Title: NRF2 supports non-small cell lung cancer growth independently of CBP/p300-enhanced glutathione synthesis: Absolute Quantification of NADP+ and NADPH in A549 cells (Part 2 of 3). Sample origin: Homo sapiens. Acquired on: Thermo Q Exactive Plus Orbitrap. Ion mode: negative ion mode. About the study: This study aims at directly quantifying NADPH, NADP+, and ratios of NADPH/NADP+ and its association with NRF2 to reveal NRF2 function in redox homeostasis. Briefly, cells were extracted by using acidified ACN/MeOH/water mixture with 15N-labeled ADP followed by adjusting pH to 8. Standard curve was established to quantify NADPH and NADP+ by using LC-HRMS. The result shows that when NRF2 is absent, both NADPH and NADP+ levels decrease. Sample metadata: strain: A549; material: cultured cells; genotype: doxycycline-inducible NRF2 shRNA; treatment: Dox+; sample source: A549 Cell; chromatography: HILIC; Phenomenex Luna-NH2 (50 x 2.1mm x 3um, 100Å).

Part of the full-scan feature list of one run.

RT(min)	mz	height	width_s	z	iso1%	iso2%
3.53	376.844	8.2e4	3	-	-	-
3.53	430.827	8.1e4	2	-	-	-
3.53	174.940	7.5e4	9	-	-	-
3.53	291.084	7.4e4	3	-	-	-
3.53	330.902	1.7e6	2	1	14	9
3.53	276.941	1.1e6	15	1	5	-
3.53	348.912	8.1e5	2	1	15	-
3.53	235.913	7.4e5	2	1	16	-
3.53	390.869	7.3e5	2	1	22	-
3.53	372.858	5.9e5	2	1	22	-
3.53	408.879	5.3e5	2	1	20	-
3.53	236.910	5.0e5	2	-	-	-
3.53	253.924	5.0e5	2	1	22	-
3.53	426.890	3.9e5	2	1	21	13
3.53	336.962	3.4e5	14	-	-	-
3.53	313.891	3.3e5	2	-	-	-
3.53	295.880	2.9e5	2	-	-	-
3.53	378.098	2.3e5	2	1	11	-
3.53	468.847	2.2e5	2	-	-	-
3.53	486.857	2.1e5	2	1	26	-
3.53	255.114	1.5e5	2	-	-	-
3.53	195.030	1.4e5	9	-	-	-
3.53	88.988	1.1e5	3	-	-	-
3.53	216.903	9.9e4	3	-	-	-
3.53	262.925	9.8e4	13	-	-	-
3.53	236.024	9.8e4	10	-	-	-
3.53	504.867	9.5e4	2	-	-	-
3.53	564.834	9.0e4	2	-	-	-
3.53	211.124	8.9e4	2	-	-	-
3.53	291.031	7.3e4	3	-	-	-
3.53	419.089	6.5e4	4	-	-	-
3.54	84.951	6.4e5	5	-	-	-
3.54	270.935	4.1e5	2	-	-	-
3.54	296.877	1.8e5	2	-	-	-
3.54	260.893	8.9e4	6	-	-	-
3.54	333.092	8.3e4	2	-	-	-
3.54	546.824	6.4e4	1	-	-	-
3.54	306.077	9.9e5	3	1	11	5
3.54	195.051	2.5e5	3	-	-	-
3.54	96.961	2.4e5	2	-	-	-
3.54	175.061	8.5e4	5	-	-	-
3.55	101.025	1.6e6	3	1	5	-
3.55	147.030	1.9e5	5	-	-	-
3.55	179.056	1.6e5	3	-	-	-
3.55	396.957	1.1e5	2	-	-	-
3.55	161.046	8.3e4	4	-	-	-
3.55	144.046	7.1e4	3	-	-	-
3.55	155.947	1.2e6	1	-	-	-
3.55	116.929	8.2e5	2	-	-	-
3.55	208.935	3.8e5	6	-	-	-
3.56	141.012	2.6e5	7	-	-	-
3.56	210.932	1.7e5	3	-	-	-
3.56	286.912	1.3e5	3	-	-	-
3.57	358.944	2.3e5	9	-	-	-
3.57	117.929	1.3e5	3	-	-	-
3.57	235.953	7.6e4	10	-	-	-
3.57	418.881	7.4e4	6	-	-	-
3.57	82.954	1.7e6	1	-	-	-
3.57	73.030	4.2e5	8	-	-	-
3.57	96.976	1.7e5	3	-	-	-
3.57	434.930	1.4e5	8	-	-	-
3.58	94.981	1.0e6	8	-	-	-
3.58	142.020	1.7e6	7	-	-	-
3.58	61.988	1.5e6	6	-	-	-
3.59	132.982	5.2e5	3	-	-	-
3.59	76.970	3.2e5	3	-	-	-
3.59	364.960	6.8e4	9	-	-	-
3.59	141.012	3.0e5	5	-	-	-
3.60	155.947	1.8e6	5	-	-	-
3.60	136.937	1.8e5	49	-	-	-
3.60	82.954	1.2e6	2	-	-	-
3.60	84.951	4.2e5	4	-	-	-
3.61	73.030	4.6e5	3	-	-	-
3.61	165.020	4.0e5	10	-	-	-
3.61	440.947	1.2e5	10	-	-	-
3.62	175.043	8.5e5	6	-	-	-
3.62	375.996	1.2e5	37	-	-	-
3.62	172.950	7.1e4	6	-	-	-
3.63	76.970	3.1e5	2	-	-	-
3.63	156.057	4.8e5	44	-	-	-
3.63	73.030	3.9e5	2	-	-	-
3.63	154.941	1.1e5	7	-	-	-
3.63	90.972	7.0e4	34	-	-	-
3.64	82.954	1.1e6	2	-	-	-
3.64	114.934	2.4e5	3	-	-	-
3.64	61.988	1.4e6	7	-	-	-
3.64	117.929	6.1e5	2	-	-	-
3.65	76.970	3.2e5	1	-	-	-
3.65	94.981	1.1e6	6	-	-	-
3.65	177.903	5.3e5	2	-	-	-
3.65	100.926	2.5e5	2	-	-	-
3.65	136.992	9.0e4	245	-	-	-
3.66	73.030	4.4e5	2	-	-	-
3.66	118.927	2.3e5	2	-	-	-
3.66	96.977	2.1e5	2	-	-	-
3.66	360.977	1.3e5	25	-	-	-
3.66	82.954	9.6e5	2	-	-	-
3.66	350.861	7.1e5	5	-	-	-
3.66	114.934	5.2e5	2	-	-	-
3.66	274.881	4.3e5	5	1	6	-
3.66	352.858	1.2e5	5	1	21	-
3.66	160.977	1.1e5	45	-	-	-
3.67	192.912	1.1e6	5	-	-	-
3.67	273.883	1.0e6	5	-	-	-
3.67	196.904	9.3e5	4	-	-	-
3.67	177.903	6.8e5	3	-	-	-
3.67	177.895	3.9e5	4	1	7	-
3.67	270.889	2.5e5	4	-	-	-
3.67	158.939	2.3e5	4	-	-	-
3.67	97.932	1.8e5	5	-	-	-
3.67	174.901	1.3e5	4	-	-	-
3.67	101.924	9.2e4	5	-	-	-
3.67	290.894	7.2e4	4	1	24	-
3.68	117.929	1.1e6	4	1	7	-
3.68	68.996	1.2e5	8	-	-	-
3.68	178.903	9.4e4	5	-	-	-
3.68	275.880	6.7e4	6	-	-	-
3.68	159.893	2.8e5	4	-	-	-
3.68	351.860	1.7e5	5	-	-	-
3.68	178.893	6.8e4	5	-	-	-
3.69	114.934	4.7e5	3	-	-	-
3.69	73.030	4.5e5	12	-	-	-
3.69	141.012	2.8e5	5	-	-	-
3.69	134.895	9.9e4	4	-	-	-
3.69	155.947	1.4e6	1	-	-	-
3.69	82.954	1.0e6	3	-	-	-
3.69	428.838	9.3e4	4	1	32	-
3.70	94.981	1.0e6	2	-	-	-
3.70	247.057	1.4e5	3	-	-	-
3.70	274.888	7.4e4	4	-	-	-
3.70	156.944	1.2e6	10	-	-	-
3.70	175.043	8.8e5	3	-	-	-
3.71	93.035	1.4e5	15	-	-	-
3.73	181.015	4.7e5	14	-	-	-
3.74	155.947	1.7e6	3	-	-	-
3.74	175.043	9.1e5	3	-	-	-
3.74	142.020	1.7e6	7	-	-	-
3.74	76.970	3.3e5	2	-	-	-
3.75	141.012	3.4e5	11	-	-	-
3.75	99.007	2.1e5	2	-	-	-
3.75	101.025	8.2e4	12	-	-	-
3.75	172.951	8.1e4	12	-	-	-
3.75	82.954	7.8e5	3	-	-	-
3.76	94.981	1.1e6	4	-	-	-
3.77	156.944	1.1e6	5	-	-	-
3.77	132.982	3.7e5	4	-	-	-
3.77	195.030	1.6e5	11	-	-	-
3.77	61.021	6.6e4	8	-	-	-
3.78	155.947	1.6e6	2	-	-	-
3.78	84.951	3.7e5	5	-	-	-
3.80	82.954	1.2e6	5	-	-	-
3.80	132.982	3.6e5	2	-	-	-
3.80	68.996	1.1e5	9	-	-	-
3.81	60.017	1.8e6	1	-	-	-
3.81	96.009	1.1e5	3	-	-	-
3.82	285.073	1.4e6	3	1	13	-
3.82	325.066	4.5e5	2	1	12	-
3.82	128.036	1.1e5	3	-	-	-
3.82	401.051	8.3e4	3	-	-	-
3.82	172.951	8.3e4	11	-	-	-
3.83	94.981	1.1e6	5	-	-	-
3.83	141.012	3.0e5	11	-	-	-
3.83	84.951	2.9e5	4	-	-	-
3.84	155.947	1.7e6	4	-	-	-
3.84	61.988	1.2e6	7	-	-	-
3.85	76.970	3.3e5	6	-	-	-
3.85	172.966	8.0e4	22	-	-	-
3.85	132.982	4.0e5	2	-	-	-
3.86	78.959	1.8e6	4	-	-	-
3.86	156.944	1.2e6	6	-	-	-
3.86	99.007	2.2e5	5	-	-	-
3.87	60.017	1.8e6	1	-	-	-
3.87	78.959	1.6e6	2	-	-	-
3.87	304.079	6.7e4	3	-	-	-
3.88	76.970	3.3e5	4	-	-	-
3.88	82.954	7.9e5	3	-	-	-
3.88	156.991	4.6e5	2	-	-	-
3.88	84.951	2.5e5	2	-	-	-
3.89	132.982	4.1e5	4	-	-	-
3.89	61.021	7.1e4	5	-	-	-
3.89	96.970	1.6e6	10	-	-	-
3.89	99.926	1.5e5	16	-	-	-
3.89	422.088	1.2e5	3	-	-	-
3.89	294.994	8.9e4	3	-	-	-
3.89	392.974	7.6e4	3	-	-	-
3.90	111.009	5.1e5	3	1	5	-
3.90	184.977	1.3e5	3	-	-	-
3.90	310.970	1.3e5	3	-	-	-
3.90	295.005	1.3e5	3	-	-	-
3.90	156.991	4.6e5	15	-	-	-
3.90	288.988	3.7e5	3	1	11	-
3.90	213.002	2.3e5	3	-	-	-
3.90	273.023	1.6e5	3	-	-	-
3.90	172.951	8.3e4	7	-	-	-
3.90	370.991	7.5e4	3	-	-	-
3.91	142.020	1.7e6	4	-	-	-
3.91	94.981	1.2e6	11	-	-	-
3.91	275.017	1.1e5	3	-	-	-
3.92	84.951	2.6e5	2	-	-	-
3.93	96.960	1.2e5	250	-	-	-
3.93	132.982	3.7e5	3	-	-	-
3.93	189.041	9.9e4	6	-	-	-
3.94	141.012	3.1e5	11	-	-	-
3.94	82.954	8.2e5	2	-	-	-
3.94	76.970	3.3e5	2	-	-	-
3.95	155.947	1.8e6	9	-	-	-
3.95	142.020	1.6e6	4	-	-	-
3.95	78.959	1.4e6	2	-	-	-
3.95	290.968	8.9e4	3	-	-	-
3.97	82.954	6.3e5	6	-	-	-
3.98	60.017	1.8e6	1	-	-	-
3.98	154.941	1.4e5	11	-	-	-
3.98	172.951	9.6e4	9	-	-	-
3.98	78.959	1.4e6	2	-	-	-
3.98	175.043	9.7e5	4	-	-	-
3.98	76.970	3.3e5	2	-	-	-
3.99	60.017	1.8e6	2	-	-	-
3.99	132.982	3.7e5	2	-	-	-
4.01	60.017	1.5e6	2	1	4	-
4.01	78.959	1.2e6	6	-	-	-
4.01	154.956	7.7e4	39	-	-	-
4.02	155.947	1.7e6	2	-	-	-
4.02	191.020	9.8e5	3	1	6	-
4.02	76.970	3.2e5	4	-	-	-
4.02	175.043	9.5e5	2	-	-	-
4.02	172.966	8.6e4	17	-	-	-
4.03	142.020	1.6e6	1	-	-	-
4.04	132.982	3.6e5	2	-	-	-
4.04	68.996	1.2e5	9	-	-	-
4.05	94.981	1.1e6	11	-	-	-
4.05	73.030	4.6e5	14	-	-	-
4.06	60.017	1.9e6	1	1	4	-
4.06	175.043	1.0e6	4	-	-	-
4.06	117.020	1.4e5	5	-	-	-
4.06	172.951	9.6e4	10	-	-	-
4.06	172.951	9.4e4	13	-	-	-
4.06	206.968	7.6e4	3	-	-	-
4.07	174.955	9.0e5	105	-	-	-
4.07	184.986	4.1e5	3	-	-	-
4.07	622.992	7.1e4	3	-	-	-
4.08	579.028	1.1e6	3	1	17	6
4.08	289.010	5.1e5	3	2	18	-
4.08	300.001	2.5e5	3	1	11	-
4.08	402.995	2.4e5	3	1	11	-
4.08	601.010	1.8e5	3	1	19	-
4.08	337.995	8.6e4	2	-	-	-
4.08	173.009	4.4e5	2	-	-	-
4.09	156.944	1.1e6	2	-	-	-
4.10	82.954	5.5e5	3	-	-	-
4.10	85.030	2.7e5	2	-	-	-
4.11	129.020	6.0e5	2	-	-	-
4.11	111.009	1.7e5	2	-	-	-
4.12	78.959	1.1e6	2	-	-	-
4.12	141.012	2.7e5	5	-	-	-
4.12	175.043	9.5e5	5	-	-	-
4.12	168.991	2.7e5	3	-	-	-
4.13	61.018	1.9e6	2	-	-	-
4.13	60.017	1.5e6	1	-	-	-
4.13	129.020	1.1e6	2	1	6	-
4.13	85.030	7.1e5	2	1	4	-
4.15	82.954	4.9e5	3	-	-	-
4.16	68.996	1.2e5	13	-	-	-
4.16	61.988	1.1e6	4	-	-	-
4.16	96.970	8.2e5	6	-	-	-
4.16	141.012	2.9e5	7	-	-	-
4.16	99.007	2.1e5	2	-	-	-
4.17	156.991	3.9e5	28	-	-	-
4.17	61.021	6.8e4	5	-	-	-
4.18	155.947	1.7e6	3	-	-	-
4.18	82.954	5.4e5	8	-	-	-
4.18	132.982	3.4e5	4	-	-	-
4.18	76.970	2.9e5	2	-	-	-
4.19	116.929	2.7e5	9	-	-	-
4.21	312.899	7.2e4	127	-	-	-
4.22	141.012	2.7e5	6	-	-	-
4.23	142.021	1.6e6	2	-	-	-
4.23	117.020	7.2e4	245	-	-	-
4.23	156.944	1.2e6	2	-	-	-
4.24	132.982	3.7e5	3	-	-	-
4.24	99.007	2.2e5	5	-	-	-
4.24	371.868	7.2e4	136	-	-	-
4.24	142.020	1.6e6	4	-	-	-
4.24	94.981	1.2e6	2	-	-	-
4.24	61.988	1.1e6	6	-	-	-
4.25	155.947	1.8e6	2	-	-	-
4.26	76.970	3.2e5	1	-	-	-
4.27	132.982	3.4e5	5	-	-	-
4.27	78.959	9.5e5	5	-	-	-
4.27	73.030	4.0e5	7	-	-	-
4.28	175.043	1.0e6	6	-	-	-
4.28	292.892	8.2e5	450	-	-	-
4.28	166.975	1.0e5	3	-	-	-
4.29	60.017	1.8e6	1	-	-	-
4.29	78.959	7.8e5	2	-	-	-
4.29	96.970	6.7e5	3	1	2	-
4.30	156.944	1.3e6	4	-	-	-
4.31	94.981	1.1e6	3	-	-	-
4.31	155.002	4.2e5	20	-	-	-
4.31	402.995	1.1e5	4	1	11	-
4.31	310.036	1.1e5	14	1	19	-
4.31	172.950	9.2e4	10	-	-	-
4.32	82.954	3.6e5	2	-	-	-
4.32	68.996	1.2e5	13	-	-	-
4.33	76.970	3.1e5	4	-	-	-
4.34	60.017	1.6e6	1	-	-	-
4.34	141.012	3.1e5	6	-	-	-
4.34	116.929	2.6e5	15	-	-	-
4.35	142.020	1.5e6	2	-	-	-
4.36	60.017	1.9e6	3	1	4	-
4.36	73.030	3.6e5	2	-	-	-
4.37	82.954	3.9e5	3	-	-	-
4.37	172.951	8.0e4	12	-	-	-
4.39	96.970	6.1e5	4	-	-	-
4.40	82.954	4.2e5	3	-	-	-
4.40	132.982	3.2e5	4	-	-	-
4.40	60.017	1.9e6	1	1	4	-
4.40	209.009	1.1e5	4	1	12	-
4.40	401.078	1.0e5	26	1	25	-
4.41	156.944	1.3e6	5	-	-	-
4.41	76.970	3.4e5	3	-	-	-
4.41	141.012	2.7e5	7	-	-	-
4.41	258.921	1.7e5	270	-	-	-
4.42	78.959	6.0e5	2	-	-	-
4.43	142.020	1.6e6	4	-	-	-
4.43	96.970	6.1e5	2	-	-	-
4.43	310.902	4.7e5	417	1	22	-
4.43	155.947	1.7e6	3	-	-	-
4.43	132.982	3.3e5	4	-	-	-
4.43	370.869	2.4e5	127	-	-	-
4.43	336.899	2.4e5	127	-	-	-
4.45	78.959	5.9e5	3	-	-	-
4.45	156.944	1.1e6	3	-	-	-
4.45	175.043	9.6e5	3	-	-	-
4.45	82.954	3.2e5	2	-	-	-
4.46	60.017	1.6e6	1	1	4	-
4.47	76.970	3.2e5	4	-	-	-
4.47	172.951	9.1e4	8	-	-	-
4.48	335.902	6.5e4	126	-	-	-
4.49	172.951	8.8e4	12	-	-	-
4.50	132.982	2.8e5	2	-	-	-
4.50	155.947	1.9e6	3	-	-	-
4.50	175.043	9.9e5	2	-	-	-
4.50	82.954	3.8e5	3	-	-	-
4.51	142.020	1.5e6	3	-	-	-
4.51	94.981	1.1e6	5	-	-	-
4.51	99.007	2.2e5	4	-	-	-
4.52	60.017	1.8e6	3	-	-	-
4.52	78.959	5.6e5	2	-	-	-
4.52	76.970	3.2e5	2	-	-	-
4.52	132.982	3.2e5	2	-	-	-
4.53	60.017	1.8e6	1	1	4	-
4.53	82.954	3.2e5	2	-	-	-
4.53	141.012	2.8e5	8	-	-	-
4.54	426.023	1.4e6	4	1	10	-
4.54	431.007	3.2e5	4	1	11	-
4.54	448.005	1.9e5	4	-	-	-
4.54	523.990	7.3e4	3	-	-	-
4.54	94.981	1.2e6	6	-	-	-
4.54	99.007	2.4e5	2	-	-	-
4.54	68.996	1.0e5	1	-	-	-
4.56	143.021	3.0e5	4	-	-	-
4.56	380.016	1.0e5	4	-	-	-
4.57	156.944	1.1e6	2	-	-	-
4.57	99.007	2.1e5	3	-	-	-
4.58	60.017	1.8e6	3	1	4	-
4.58	76.970	3.0e5	3	-	-	-
4.58	82.954	3.3e5	2	-	-	-
4.59	284.057	9.6e4	4	1	20	-
4.60	328.047	7.0e5	4	1	18	3
4.60	73.030	3.9e5	2	-	-	-
4.60	132.982	3.1e5	9	-	-	-
4.60	116.929	2.3e5	5	-	-	-
4.60	155.947	1.8e6	3	-	-	-
4.60	78.959	5.3e5	7	-	-	-
4.60	76.970	3.1e5	2	-	-	-
4.60	293.891	1.7e5	257	-	-	-
4.60	172.951	8.8e4	8	-	-	-
4.61	156.944	1.2e6	10	-	-	-
4.61	175.043	1.0e6	3	-	-	-
4.61	60.017	1.7e6	1	-	-	-
4.64	338.989	8.4e5	4	1	6	-
4.64	360.970	1.4e5	3	-	-	-
4.64	99.007	2.1e5	4	-	-	-
4.65	61.021	6.4e4	3	-	-	-
4.65	142.020	1.6e6	3	-	-	-
4.65	76.970	3.2e5	2	-	-	-
4.65	172.966	8.6e4	50	-	-	-
4.66	110.025	9.7e4	4	-	-	-
4.68	141.012	2.8e5	9	-	-	-
4.68	99.007	2.5e5	6	-	-	-
4.70	60.017	1.9e6	1	-	-	-
4.70	76.970	3.1e5	4	-	-	-
4.70	110.025	2.4e5	2	-	-	-
4.70	83.025	1.8e5	5	-	-	-
4.70	343.047	6.7e5	7	1	19	-
4.70	299.056	8.6e4	5	-	-	-
4.72	142.020	1.6e6	4	-	-	-
4.72	78.959	4.9e5	9	-	-	-
4.72	96.970	4.6e5	10	-	-	-
4.73	155.947	1.8e6	4	-	-	-
